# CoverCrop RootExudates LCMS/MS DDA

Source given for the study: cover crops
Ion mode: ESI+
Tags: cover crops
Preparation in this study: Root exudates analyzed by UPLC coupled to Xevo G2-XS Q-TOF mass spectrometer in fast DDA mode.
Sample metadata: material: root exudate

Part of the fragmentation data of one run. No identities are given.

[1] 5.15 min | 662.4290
Vs (over 70%): m/z 400.686; 425.195; 645.163
S (30 to 70%): m/z 220.167; 314.151; 420.176; 503.345; 504.162; 605.898; 641.060

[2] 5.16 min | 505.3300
Vs (over 70%): m/z 469.332; 487.344
S (30 to 70%): m/z 205.162
M (10 to 30%): m/z 173.135; 213.173; 231.138; 409.310; 427.296; 451.325; 488.349

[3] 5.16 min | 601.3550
Vs (over 70%): m/z 601.357
S (30 to 70%): m/z 198.985
M (10 to 30%): m/z 213.138; 317.132; 365.093; 415.295; 451.324; 470.332; 516.755; 584.227

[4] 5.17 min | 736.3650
Vs (over 70%): m/z 718.369
S (30 to 70%): m/z 700.349; 719.368
M (10 to 30%): m/z 108.089; 190.124; 682.340; 683.337; 722.254
W (up to 10%): m/z 682.372; 720.263

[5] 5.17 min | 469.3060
Vs (over 70%): m/z 114.091; 268.211
S (30 to 70%): m/z 100.115; 175.152; 187.118; 259.127; 268.221; 301.078; 429.166; 452.207

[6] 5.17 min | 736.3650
Vs (over 70%): m/z 718.369
S (30 to 70%): m/z 682.357; 719.372
M (10 to 30%): m/z 190.127; 584.213; 679.950; 686.951; 691.367; 700.341
W (up to 10%): m/z 637.165

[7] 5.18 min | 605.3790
Vs (over 70%): m/z 587.394
S (30 to 70%): m/z 133.090; 143.109; 189.166; 588.396
M (10 to 30%): m/z 207.172; 297.222; 437.347; 529.354; 589.348

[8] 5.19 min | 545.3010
Vs (over 70%): m/z 426.267
M (10 to 30%): m/z 427.271
W (up to 10%): m/z 246.078; 317.078; 345.195; 350.769; 398.341; 441.341; 443.332; 536.349

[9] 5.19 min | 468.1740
Vs (over 70%): m/z 344.115
M (10 to 30%): m/z 155.128; 268.219; 324.750; 331.751; 343.182; 345.119; 351.126; 427.197; 450.190

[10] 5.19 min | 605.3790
Vs (over 70%): m/z 587.392; 588.401
S (30 to 70%): m/z 89.061; 99.092; 122.069; 133.087; 189.163; 206.212; 587.414
M (10 to 30%): m/z 231.157

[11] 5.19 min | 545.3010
Vs (over 70%): m/z 426.267
S (30 to 70%): m/z 468.313
M (10 to 30%): m/z 164.075; 367.098; 387.178; 422.290; 427.277; 518.128; 528.218; 538.442

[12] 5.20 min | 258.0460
Vs (over 70%): m/z 105.034
M (10 to 30%): m/z 77.040; 108.045; 136.040
W (up to 10%): m/z 81.034; 106.034; 106.042

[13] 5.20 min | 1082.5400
Vs (over 70%): m/z 487.344
S (30 to 70%): m/z 626.366
M (10 to 30%): m/z 140.034; 469.338; 488.351
W (up to 10%): m/z 133.049; 259.082; 470.338; 619.392; 627.370

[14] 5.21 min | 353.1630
Vs (over 70%): m/z 235.131
S (30 to 70%): m/z 235.142; 295.152; 296.148
M (10 to 30%): m/z 115.074; 166.091; 236.133; 293.166; 296.162
W (up to 10%): m/z 271.128

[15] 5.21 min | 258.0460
Vs (over 70%): m/z 105.034
M (10 to 30%): m/z 77.039; 108.044; 136.040
W (up to 10%): m/z 106.039; 137.049

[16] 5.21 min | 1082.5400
Vs (over 70%): m/z 487.341
S (30 to 70%): m/z 469.336
M (10 to 30%): m/z 145.050; 488.340; 560.259; 626.368; 627.369
W (up to 10%): m/z 140.034; 619.394; 626.350

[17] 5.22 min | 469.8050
Vs (over 70%): m/z 114.096
S (30 to 70%): m/z 100.115; 114.088; 210.150; 223.168; 229.142; 268.213; 290.201; 324.759
M (10 to 30%): m/z 250.182

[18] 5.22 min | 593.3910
Vs (over 70%): m/z 520.875
S (30 to 70%): m/z 114.092; 341.249; 464.336; 464.825; 464.850; 465.329; 521.362; 521.862; 529.890

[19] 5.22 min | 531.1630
Vs (over 70%): m/z 345.250; 351.138; 360.676; 413.178; 471.084; 490.169; 496.320
S (30 to 70%): m/z 100.119; 235.070; 387.126

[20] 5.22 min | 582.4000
Vs (over 70%): m/z 114.089; 453.836
S (30 to 70%): m/z 244.208; 324.754; 325.128; 341.248; 397.291; 498.705; 561.453; 573.903

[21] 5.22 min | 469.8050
Vs (over 70%): m/z 114.092
S (30 to 70%): m/z 210.150; 268.214
M (10 to 30%): m/z 138.099; 155.132; 209.166; 220.191; 229.169; 326.281; 343.304

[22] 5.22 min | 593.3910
Vs (over 70%): m/z 521.369
S (30 to 70%): m/z 464.336; 464.820; 520.873; 521.875; 529.887
M (10 to 30%): m/z 114.090; 227.184; 464.324; 465.332

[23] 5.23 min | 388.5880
Vs (over 70%): m/z 114.089; 196.174; 220.187
S (30 to 70%): m/z 104.074; 114.096; 155.132; 227.179; 240.068; 326.276
M (10 to 30%): m/z 100.116

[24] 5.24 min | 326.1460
Vs (over 70%): m/z 144.079
S (30 to 70%): m/z 100.115; 119.092; 131.088; 133.101; 153.095; 183.104; 213.201; 277.078; 298.073

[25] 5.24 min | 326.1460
Vs (over 70%): m/z 163.074; 220.096; 253.149
S (30 to 70%): m/z 69.074; 114.091; 146.035; 148.129; 173.068; 180.126; 182.152

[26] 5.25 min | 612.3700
Vs (over 70%): m/z 154.059; 200.133; 364.282; 439.175; 455.145; 495.239
S (30 to 70%): m/z 139.918; 172.103; 410.691; 520.055

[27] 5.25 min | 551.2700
Vs (over 70%): m/z 380.189
S (30 to 70%): m/z 551.274
M (10 to 30%): m/z 398.193
W (up to 10%): m/z 86.106; 327.075; 336.202; 364.174; 376.068; 422.343; 467.663

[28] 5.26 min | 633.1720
Vs (over 70%): m/z 315.101; 317.118; 452.154; 585.163
S (30 to 70%): m/z 87.048; 89.064; 131.077; 463.150; 495.578; 616.415

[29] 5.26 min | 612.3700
Vs (over 70%): m/z 149.106; 294.170; 347.105; 375.235; 389.052
S (30 to 70%): m/z 85.044; 324.113; 350.137; 367.210; 506.218

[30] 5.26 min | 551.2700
Vs (over 70%): m/z 380.186
S (30 to 70%): m/z 551.275
M (10 to 30%): m/z 398.191; 398.208
W (up to 10%): m/z 179.111; 336.195; 381.190; 479.292; 497.296; 533.374

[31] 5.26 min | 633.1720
Vs (over 70%): m/z 133.085; 133.095; 317.120; 610.917; 616.195
S (30 to 70%): m/z 201.169; 216.075; 322.257; 462.139; 590.264

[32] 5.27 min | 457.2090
Vs (over 70%): m/z 147.125; 399.202; 425.209; 439.195; 439.354
S (30 to 70%): m/z 149.138; 183.089; 370.137; 400.108; 439.308

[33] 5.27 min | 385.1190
Vs (over 70%): m/z 345.207
M (10 to 30%): m/z 195.061; 213.070; 281.105; 299.109
W (up to 10%): m/z 114.096; 132.087; 159.053; 217.112; 284.199

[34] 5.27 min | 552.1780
Vs (over 70%): m/z 380.188
S (30 to 70%): m/z 398.197
M (10 to 30%): m/z 381.177; 381.192; 381.205
W (up to 10%): m/z 147.083; 277.228; 336.201; 451.309; 465.146

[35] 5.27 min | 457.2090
Vs (over 70%): m/z 457.204
S (30 to 70%): m/z 103.044; 117.056; 219.181; 282.165; 393.750; 399.211; 422.291; 439.360; 450.302

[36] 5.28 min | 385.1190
Vs (over 70%): m/z 345.204
M (10 to 30%): m/z 195.068; 213.075; 281.102; 299.115; 345.133
W (up to 10%): m/z 295.177; 303.070; 312.114; 358.198

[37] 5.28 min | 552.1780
Vs (over 70%): m/z 380.183
S (30 to 70%): m/z 380.199; 381.189; 398.198; 399.204; 552.174
M (10 to 30%): m/z 303.198; 327.071; 398.210; 507.231

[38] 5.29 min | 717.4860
Vs (over 70%): m/z 717.492
W (up to 10%): m/z 166.071; 432.206; 551.013; 552.991; 596.428; 618.289; 624.806; 636.256; 649.197

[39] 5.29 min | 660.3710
Vs (over 70%): m/z 498.310; 660.366
M (10 to 30%): m/z 132.114; 180.089; 480.298; 499.303; 499.321
W (up to 10%): m/z 484.128; 541.216; 551.321

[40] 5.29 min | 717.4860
Vs (over 70%): m/z 717.495
W (up to 10%): m/z 207.075; 300.148; 325.037; 553.011; 641.035; 657.195; 666.921; 700.224; 701.428

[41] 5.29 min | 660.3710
Vs (over 70%): m/z 498.308; 660.362
M (10 to 30%): m/z 180.086; 480.301; 498.329; 499.316
W (up to 10%): m/z 89.065; 480.280; 481.298; 642.334

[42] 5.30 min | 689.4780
Vs (over 70%): m/z 219.141; 265.113; 539.229; 540.300; 667.949; 671.154; 672.171
S (30 to 70%): m/z 429.872; 507.218; 668.480

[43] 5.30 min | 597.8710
Vs (over 70%): m/z 112.114; 276.131; 389.221; 563.375; 580.737
S (30 to 70%): m/z 249.163; 416.194; 434.120; 537.229; 580.330

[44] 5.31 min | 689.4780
Vs (over 70%): m/z 667.467
S (30 to 70%): m/z 159.120; 230.099; 238.114; 586.191; 592.320; 624.712; 653.198; 666.948; 682.278

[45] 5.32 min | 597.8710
Vs (over 70%): m/z 184.074
M (10 to 30%): m/z 345.149; 378.191; 410.267; 469.327; 473.820; 555.415; 563.380; 581.261; 581.382

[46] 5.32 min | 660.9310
Vs (over 70%): m/z 121.026; 130.082; 317.134; 377.113; 434.033; 563.645; 587.197; 596.948
S (30 to 70%): m/z 366.106; 639.937

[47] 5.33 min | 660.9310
Vs (over 70%): m/z 334.239
S (30 to 70%): m/z 258.199; 335.284; 500.905; 541.268; 604.458; 644.388

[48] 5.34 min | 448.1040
Vs (over 70%): m/z 392.067
M (10 to 30%): m/z 112.113; 336.002
W (up to 10%): m/z 330.208; 345.014; 345.029; 363.035; 374.057; 393.066; 393.080

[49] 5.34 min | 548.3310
Vs (over 70%): m/z 236.152
S (30 to 70%): m/z 308.270
M (10 to 30%): m/z 117.097; 173.060; 227.105; 293.120; 303.934; 351.100; 354.087; 484.832

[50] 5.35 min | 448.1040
Vs (over 70%): m/z 112.112; 392.068
M (10 to 30%): m/z 112.119; 393.072
W (up to 10%): m/z 100.121; 334.996; 336.002; 337.197; 337.218; 374.061

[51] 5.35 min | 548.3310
Vs (over 70%): m/z 236.152
S (30 to 70%): m/z 139.080; 207.060; 236.074; 236.142; 327.171; 369.176; 420.198; 461.234; 485.308

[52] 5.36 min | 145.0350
Vs (over 70%): m/z 115.055; 127.055
M (10 to 30%): m/z 91.053; 116.061
W (up to 10%): m/z 77.039; 101.040; 117.065; 117.072; 126.046; 128.057

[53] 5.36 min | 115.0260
Vs (over 70%): m/z 89.038
S (30 to 70%): m/z 89.043
W (up to 10%): m/z 61.007; 62.013; 63.023; 65.040; 74.016; 87.023; 90.040

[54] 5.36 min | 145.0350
Vs (over 70%): m/z 115.054; 127.055
M (10 to 30%): m/z 91.053
W (up to 10%): m/z 77.043; 91.061; 116.058; 117.070; 126.043; 126.053; 128.060

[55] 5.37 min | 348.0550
Vs (over 70%): m/z 173.057
M (10 to 30%): m/z 117.069; 127.068; 131.051; 145.069; 303.161; 331.160
W (up to 10%): m/z 135.092; 312.195; 330.190

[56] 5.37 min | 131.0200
Vs (over 70%): m/z 77.038; 103.054
M (10 to 30%): m/z 91.054; 102.046
W (up to 10%): m/z 65.039; 65.046; 78.047; 91.060; 104.058; 115.052

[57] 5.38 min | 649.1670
Vs (over 70%): m/z 173.064; 478.139; 496.141
S (30 to 70%): m/z 478.120; 479.140; 497.145; 577.911; 631.173; 640.950; 641.976

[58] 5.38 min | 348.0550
Vs (over 70%): m/z 173.061
S (30 to 70%): m/z 303.172
M (10 to 30%): m/z 105.081; 126.112; 128.054; 131.047; 173.069; 180.108; 251.106; 288.246

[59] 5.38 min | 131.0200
Vs (over 70%): m/z 77.037; 103.054
S (30 to 70%): m/z 77.042; 91.051; 102.047; 103.061
M (10 to 30%): m/z 91.057; 115.058
W (up to 10%): m/z 51.020; 51.023

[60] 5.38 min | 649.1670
Vs (over 70%): m/z 478.136
M (10 to 30%): m/z 173.064; 284.092; 352.159; 479.135; 496.142; 577.410; 577.905; 578.415; 631.185

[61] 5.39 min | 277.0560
Vs (over 70%): m/z 138.973
S (30 to 70%): m/z 194.956; 194.966; 195.973
M (10 to 30%): m/z 111.958; 139.959; 166.966; 196.067
W (up to 10%): m/z 139.977; 201.049

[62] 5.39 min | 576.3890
Vs (over 70%): m/z 173.064
S (30 to 70%): m/z 360.089; 395.078; 446.861; 503.849; 532.143
M (10 to 30%): m/z 401.216; 412.195; 459.290; 533.138

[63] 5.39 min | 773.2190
Vs (over 70%): m/z 448.130
M (10 to 30%): m/z 449.135
W (up to 10%): m/z 392.080; 421.116; 487.205

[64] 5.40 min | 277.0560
Vs (over 70%): m/z 138.974
S (30 to 70%): m/z 194.958; 194.970; 195.971
M (10 to 30%): m/z 110.982; 138.966; 138.981; 139.971; 166.964; 201.040

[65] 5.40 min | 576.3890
Vs (over 70%): m/z 173.062
S (30 to 70%): m/z 107.091; 169.105; 377.006; 395.089; 422.074; 536.247
M (10 to 30%): m/z 117.076; 171.085; 454.261

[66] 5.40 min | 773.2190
Vs (over 70%): m/z 448.130
M (10 to 30%): m/z 449.131
W (up to 10%): m/z 225.085; 280.072; 341.118; 392.065; 532.128; 547.853; 582.814; 738.312

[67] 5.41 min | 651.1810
Vs (over 70%): m/z 173.061
M (10 to 30%): m/z 174.067; 317.123; 497.162; 651.177
W (up to 10%): m/z 136.043; 199.075; 286.079; 373.189; 419.202

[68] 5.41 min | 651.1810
Vs (over 70%): m/z 173.059
M (10 to 30%): m/z 174.062; 234.046; 642.932
W (up to 10%): m/z 268.052; 268.069; 286.065; 346.122; 496.141; 546.443

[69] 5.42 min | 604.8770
Vs (over 70%): m/z 162.107; 590.726
S (30 to 70%): m/z 193.089; 230.168; 247.133; 251.143; 374.160; 476.800; 543.267; 588.261

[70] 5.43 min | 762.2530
Vs (over 70%): m/z 447.128; 642.226
M (10 to 30%): m/z 285.075; 327.091; 351.092; 429.123; 475.119; 642.207; 643.218; 701.245

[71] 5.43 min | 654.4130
Vs (over 70%): m/z 151.064; 557.330; 636.473; 637.464
S (30 to 70%): m/z 327.159; 451.754; 457.289; 581.899; 622.189; 637.446

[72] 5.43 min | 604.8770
Vs (over 70%): m/z 532.402; 540.855; 585.774
S (30 to 70%): m/z 136.124; 294.154; 388.229; 434.136; 540.344; 541.055; 569.325

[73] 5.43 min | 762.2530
Vs (over 70%): m/z 447.125; 642.210; 643.227; 762.260
S (30 to 70%): m/z 327.088; 447.148; 475.131; 642.240; 701.241
M (10 to 30%): m/z 598.829

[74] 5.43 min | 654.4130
Vs (over 70%): m/z 151.065
S (30 to 70%): m/z 133.059; 151.058; 151.072; 207.136; 414.338; 487.001; 597.410; 636.460; 637.456

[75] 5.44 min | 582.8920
Vs (over 70%): m/z 510.376
S (30 to 70%): m/z 210.152; 268.209; 333.276; 341.242; 397.300; 437.848; 454.334; 510.881; 573.908

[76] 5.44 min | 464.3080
Vs (over 70%): m/z 251.094
S (30 to 70%): m/z 114.092; 268.211; 273.129; 276.734; 326.287; 446.859; 447.226
M (10 to 30%): m/z 292.231; 342.747

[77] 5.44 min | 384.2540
Vs (over 70%): m/z 114.094
S (30 to 70%): m/z 115.095
M (10 to 30%): m/z 153.056; 193.044; 196.172; 210.160; 212.174; 220.101; 228.170; 286.120

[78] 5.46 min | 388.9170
Vs (over 70%): m/z 114.094
S (30 to 70%): m/z 148.121; 173.057; 317.190
M (10 to 30%): m/z 95.084; 114.123; 213.193; 317.203; 331.228; 348.217

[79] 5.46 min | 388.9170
Vs (over 70%): m/z 114.091
S (30 to 70%): m/z 96.085; 145.065; 148.124; 196.172; 210.148; 317.196; 320.819; 348.221; 371.208

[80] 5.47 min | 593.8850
Vs (over 70%): m/z 521.369; 521.868
S (30 to 70%): m/z 210.150; 408.790; 464.835; 473.341; 584.898; 585.395
M (10 to 30%): m/z 408.282; 522.371

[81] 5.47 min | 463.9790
Vs (over 70%): m/z 268.220
S (30 to 70%): m/z 123.089; 196.169; 209.169; 267.233; 269.194; 314.279; 321.739; 401.114; 410.287

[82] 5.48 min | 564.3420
Vs (over 70%): m/z 123.122; 416.315
S (30 to 70%): m/z 198.070; 302.011; 365.059; 437.325; 446.070; 446.254; 514.207; 547.239

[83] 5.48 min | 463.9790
Vs (over 70%): m/z 114.091; 155.138; 209.167; 210.150; 224.283; 227.185; 276.728; 382.314
S (30 to 70%): m/z 209.176; 322.248

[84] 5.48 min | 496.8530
Vs (over 70%): m/z 456.201
S (30 to 70%): m/z 118.093; 219.094; 249.129; 333.264; 337.221; 360.277; 432.239; 457.266; 479.261

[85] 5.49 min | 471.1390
Vs (over 70%): m/z 129.056; 299.226; 349.186; 453.317
S (30 to 70%): m/z 287.204; 320.269; 355.202; 371.257; 394.226; 454.291

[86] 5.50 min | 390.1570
Vs (over 70%): m/z 220.094; 372.182
S (30 to 70%): m/z 114.090; 163.026; 218.125; 308.691; 326.293; 373.187; 373.203; 390.156

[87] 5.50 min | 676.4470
Vs (over 70%): m/z 392.016; 515.312
S (30 to 70%): m/z 196.162; 245.105; 361.198; 407.088; 534.151; 577.351; 658.419; 671.404

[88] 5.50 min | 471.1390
Vs (over 70%): m/z 349.185
S (30 to 70%): m/z 149.136; 228.122; 246.035; 277.071; 294.139; 295.170; 299.206; 391.026; 454.112

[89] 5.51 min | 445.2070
Vs (over 70%): m/z 427.223
S (30 to 70%): m/z 363.211; 428.222
M (10 to 30%): m/z 241.154; 258.184; 337.198; 338.198; 367.202; 409.207; 409.225

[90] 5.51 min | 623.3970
Vs (over 70%): m/z 605.404
M (10 to 30%): m/z 587.392; 606.404
W (up to 10%): m/z 100.118; 235.172; 455.355; 565.403; 588.391; 606.429; 623.405

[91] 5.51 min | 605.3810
Vs (over 70%): m/z 205.173; 473.367; 587.393
S (30 to 70%): m/z 145.108; 189.172; 217.162; 236.071; 240.071; 333.150; 347.270

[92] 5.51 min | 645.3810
Vs (over 70%): m/z 293.075; 637.999
S (30 to 70%): m/z 97.029; 149.034; 205.060; 330.112; 337.257; 365.157; 496.939; 567.095

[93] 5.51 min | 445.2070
Vs (over 70%): m/z 427.222
S (30 to 70%): m/z 409.212; 445.202
M (10 to 30%): m/z 385.212; 386.207; 387.204; 390.704; 427.239; 428.212; 428.232

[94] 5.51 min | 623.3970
Vs (over 70%): m/z 605.405
M (10 to 30%): m/z 606.408
W (up to 10%): m/z 193.052; 217.160; 425.342; 455.354; 460.288; 606.382; 606.440; 623.401

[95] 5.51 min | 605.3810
Vs (over 70%): m/z 230.063; 587.401
S (30 to 70%): m/z 105.038; 207.082; 217.157; 233.187; 543.970; 565.125; 587.291; 588.418

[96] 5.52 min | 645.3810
Vs (over 70%): m/z 255.167; 351.077; 397.091; 449.126; 539.291; 548.179; 607.945
S (30 to 70%): m/z 379.091; 414.153; 436.253

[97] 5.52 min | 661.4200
Vs (over 70%): m/z 281.196; 499.308; 533.902; 617.428
S (30 to 70%): m/z 312.196; 405.105; 553.230; 575.932; 604.912; 643.223

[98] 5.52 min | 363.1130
Vs (over 70%): m/z 247.055
S (30 to 70%): m/z 114.095; 157.088; 236.064; 305.106; 306.102
M (10 to 30%): m/z 229.166; 299.166; 305.143; 330.122

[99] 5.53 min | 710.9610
Vs (over 70%): m/z 324.103; 458.180; 653.961
S (30 to 70%): m/z 288.130; 397.123; 440.247; 514.908; 576.191; 632.217; 670.255

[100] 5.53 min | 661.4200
Vs (over 70%): m/z 399.189; 566.181
S (30 to 70%): m/z 555.502; 625.269
